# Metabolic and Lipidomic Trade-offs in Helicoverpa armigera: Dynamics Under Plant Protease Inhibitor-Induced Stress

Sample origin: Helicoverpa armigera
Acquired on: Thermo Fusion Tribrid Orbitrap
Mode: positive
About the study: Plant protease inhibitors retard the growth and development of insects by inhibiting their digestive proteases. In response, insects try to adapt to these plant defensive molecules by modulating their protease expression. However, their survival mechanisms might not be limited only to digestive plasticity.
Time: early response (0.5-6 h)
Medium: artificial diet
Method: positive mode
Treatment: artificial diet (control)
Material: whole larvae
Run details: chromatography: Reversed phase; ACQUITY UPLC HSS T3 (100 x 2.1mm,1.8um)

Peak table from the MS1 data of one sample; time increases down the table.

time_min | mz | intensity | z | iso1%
16.54 | 1033.914 | 7.2e4 | 1 | 74
16.54 | 1059.930 | 5.1e4 | 1 | 56
16.57 | 1052.004 | 4.1e4 | - | -
16.60 | 1195.125 | 5.1e4 | 1 | 100
16.63 | 878.730 | 9.4e4 | - | -
16.63 | 705.583 | 3.7e4 | - | -
16.66 | 872.711 | 6.7e5 | 1 | 57
16.66 | 995.898 | 6.2e5 | 1 | 68
16.66 | 1021.914 | 4.8e5 | 1 | 63
16.66 | 1011.874 | 1.0e5 | 1 | 63
16.66 | 606.787 | 4.7e4 | - | -
16.66 | 604.790 | 4.3e4 | - | -
16.66 | 1095.006 | 3.7e4 | 1 | 109
16.69 | 1042.974 | 7.3e5 | 1 | 79
16.69 | 1047.930 | 2.3e5 | 1 | 67
16.69 | 566.570 | 9.6e4 | - | -
16.72 | 1068.990 | 2.8e5 | 1 | 70
16.72 | 537.535 | 1.8e5 | - | -
16.72 | 1073.946 | 4.5e4 | 1 | 86
16.75 | 391.284 | 1.5e5 | - | -
16.75 | 353.232 | 9.1e4 | - | -
16.78 | 616.815 | 7.4e4 | - | -
16.81 | 1004.958 | 5.1e5 | 1 | 70
16.81 | 890.890 | 4.2e5 | 1 | 57
16.81 | 1030.974 | 3.2e5 | 1 | 80
16.81 | 1083.005 | 2.4e5 | 1 | 85
16.81 | 1056.990 | 2.1e5 | 1 | 75
16.81 | 1009.914 | 1.3e5 | 1 | 67
16.81 | 1035.930 | 8.6e4 | 1 | 77
16.81 | 1061.945 | 5.8e4 | 1 | 75
16.81 | 894.692 | 3.7e4 | - | -
16.84 | 1087.961 | 6.8e4 | 1 | 75
16.88 | 876.741 | 3.8e4 | - | -
16.91 | 1097.021 | 2.1e5 | 1 | 77
16.91 | 1101.976 | 5.5e4 | 1 | 85
16.91 | 846.696 | 4.9e4 | - | -
16.94 | 546.831 | 1.2e5 | - | -
16.94 | 279.093 | 4.8e4 | - | -
16.94 | 594.602 | 4.1e4 | - | -
16.97 | 480.841 | 6.3e4 | - | -
